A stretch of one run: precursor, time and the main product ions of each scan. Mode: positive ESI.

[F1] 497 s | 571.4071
115.0772 <55>, 116.0807 <10>, 117.0943 <8>, 185.1211 <6>, 197.1199 <5>, 231.0898 <6>, 261.1118 <5>, 311.1896 <16>, 331.2138 <6>, 337.1140 <15>, 365.1390 <5>, 383.2169 <20>, 387.2469 <20>, 388.2495 <5>, 445.2881 <19>, 447.2997 <9>, 503.3256 <7>, 519.2507 <5>, 563.3947 <7>, 568.3688 <7>, 568.4022 <9>, 569.3086 <7>, 569.4180 <100>

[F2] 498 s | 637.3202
147.1200 <9>, 189.1702 <2>, 215.1360 <2>, 239.0542 <3>, 325.2077 <2>, 337.0333 <29>, 337.1157 <2>, 338.0372 <5>, 393.0961 <42>, 394.0969 <10>, 469.1318 <7>, 525.1927 <35>, 526.1985 <9>, 581.2569 <100>, 582.2614 <32>, 583.2625 <4>, 634.4842 <3>, 635.3832 <2>, 635.4319 <4>, 637.3199 <36>

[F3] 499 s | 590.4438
87.0464 <20>, 108.0888 <23>, 115.0790 <25>, 117.0925 <57>, 143.0392 <71>, 157.1274 <37>, 171.0300 <19>, 175.1392 <74>, 180.9943 <26>, 227.0968 <16>, 233.0966 <25>, 245.1142 <23>, 295.1596 <18>, 323.1591 <22>, 379.2184 <81>, 397.2316 <100>, 398.2354 <19>, 411.3764 <23>, 533.2608 <51>, 534.2636 <16>, 535.2610 <17>, 587.4278 <47>, 588.4485 <23>, 590.4453 <40>

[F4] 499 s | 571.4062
97.0655 <9>, 115.0776 <32>, 133.0900 <10>, 143.0385 <7>, 173.1177 <5>, 261.1180 <7>, 337.1107 <11>, 365.1494 <8>, 387.2582 <7>, 503.3300 <6>, 568.3856 <25>, 568.8817 <15>, 569.4141 <100>, 569.8947 <5>

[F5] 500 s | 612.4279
99.0090 <1>, 115.0779 <1>, 117.0948 <1>, 143.0377 <1>, 175.1387 <1>, 179.0717 <1>, 180.9917 <2>, 209.0634 <1>, 223.1389 <1>, 233.1821 <1>, 259.0383 <1>, 269.1387 <1>, 279.2412 <1>, 283.2711 <3>, 310.1976 <1>, 315.1032 <2>, 331.1005 <1>, 389.1821 <1>, 389.2591 <1>, 417.2419 <1>, 431.1139 <1>, 447.3022 <1>, 487.1815 <1>, 505.3505 <1>, 561.2568 <1>, 609.3487 <3>, 609.4265 <2>, 609.9151 <1>, 610.3548 <1>, 610.4174 <1>, 612.4275 <100>

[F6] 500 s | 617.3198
167.0735 <3>, 179.0735 <12>, 195.0692 <2>, 203.0968 <2>, 259.0414 <10>, 269.1437 <21>, 275.0337 <5>, 287.9508 <3>, 291.9467 <3>, 315.1041 <25>, 316.1079 <5>, 331.0969 <7>, 331.9627 <6>, 333.1141 <4>, 351.9693 <3>, 389.1812 <12>, 393.9763 <8>, 395.9732 <3>, 413.9891 <5>, 415.9826 <5>, 431.1180 <3>, 455.9968 <8>, 476.0038 <7>, 478.0002 <18>, 487.1864 <4>, 515.2507 <3>, 540.0193 <46>, 543.2424 <7>, 558.0305 <16>, 561.2580 <14>, 562.2587 <4>, 613.4349 <4>, 613.9306 <16>, 614.4479 <11>, 615.4496 <9>, 617.3182 <100>

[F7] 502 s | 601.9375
117.0938 <11>, 175.1385 <6>, 177.0334 <7>, 179.0725 <37>, 197.0826 <4>, 213.0345 <3>, 215.0491 <3>, 241.0307 <3>, 259.0406 <40>, 260.0425 <5>, 315.1047 <100>, 316.1083 <14>, 369.1136 <4>, 371.1338 <3>, 389.2612 <8>, 397.1081 <4>, 415.1280 <5>, 427.1969 <3>, 443.1915 <9>, 444.1964 <3>, 445.2058 <4>, 447.3021 <8>, 471.1860 <22>, 472.1884 <7>, 489.1961 <5>, 499.2544 <29>, 500.2570 <8>, 501.2688 <13>, 502.2738 <3>, 505.3444 <5>, 527.2515 <38>, 528.2532 <10>, 529.2571 <3>, 545.2606 <43>, 546.2658 <11>, 563.3892 <6>

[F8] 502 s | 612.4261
117.0928 <1>, 167.0721 <1>, 175.1359 <1>, 177.1174 <1>, 179.0749 <1>, 180.9937 <2>, 199.0034 <1>, 209.0638 <1>, 233.1793 <1>, 259.0389 <2>, 265.1288 <1>, 269.1406 <3>, 275.0356 <1>, 283.2735 <1>, 313.2050 <1>, 315.1051 <3>, 331.0999 <1>, 333.1137 <1>, 389.1743 <1>, 389.2561 <1>, 409.1375 <1>, 417.2500 <1>, 447.2997 <1>, 487.1835 <1>, 505.3538 <1>, 515.2500 <1>, 543.2513 <1>, 553.2792 <1>, 561.2604 <1>, 563.3958 <1>, 609.3383 <2>, 609.4216 <4>, 609.9217 <1>, 610.3550 <2>, 610.4146 <2>, 612.4260 <100>

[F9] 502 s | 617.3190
159.0242 <2>, 167.0702 <4>, 177.0328 <3>, 179.0727 <9>, 195.0680 <4>, 259.0427 <11>, 269.1425 <18>, 270.1439 <3>, 275.0375 <6>, 315.1056 <28>, 316.1062 <4>, 331.0988 <7>, 331.9629 <3>, 333.1138 <3>, 351.1490 <4>, 351.9688 <3>, 389.1807 <11>, 390.1810 <2>, 393.9783 <6>, 413.9867 <3>, 415.9812 <4>, 455.9991 <6>, 476.0070 <5>, 478.0009 <12>, 487.1800 <6>, 515.2574 <5>, 540.0204 <24>, 543.2447 <8>, 544.2467 <2>, 558.0299 <10>, 561.2546 <15>, 562.2613 <2>, 613.9330 <8>, 614.4402 <6>, 615.4507 <3>, 617.3196 <100>

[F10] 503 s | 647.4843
221.1167 <2>, 281.1447 <4>, 337.0452 <3>, 337.1125 <100>, 338.1164 <9>, 389.1323 <3>, 519.2686 <12>, 547.2647 <3>, 645.3384 <3>, 645.4298 <4>, 645.4786 <4>, 647.4841 <84>

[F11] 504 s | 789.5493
133.0919 <1>, 309.2827 <3>, 310.2903 <1>, 311.2912 <1>, 337.1109 <2>, 365.1399 <2>, 445.2411 <2>, 475.3261 <1>, 476.3259 <1>, 551.3309 <1>, 552.3381 <1>, 713.4224 <1>, 786.5476 <1>, 787.4513 <1>, 787.5370 <1>, 787.9247 <1>, 789.5502 <100>

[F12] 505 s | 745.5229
309.2859 <1>, 310.2876 <1>, 311.2917 <1>, 337.1111 <1>, 742.5369 <1>, 743.4317 <1>, 743.4772 <1>, 745.5224 <100>

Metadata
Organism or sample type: Homo sapiens
Instrument: maXis
Preparation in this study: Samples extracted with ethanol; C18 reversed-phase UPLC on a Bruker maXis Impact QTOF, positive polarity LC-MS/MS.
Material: skin swab
Method: C18 RP-UPLC maXis Impact positive mode
Clinical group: healthy late preterm infant
Keywords: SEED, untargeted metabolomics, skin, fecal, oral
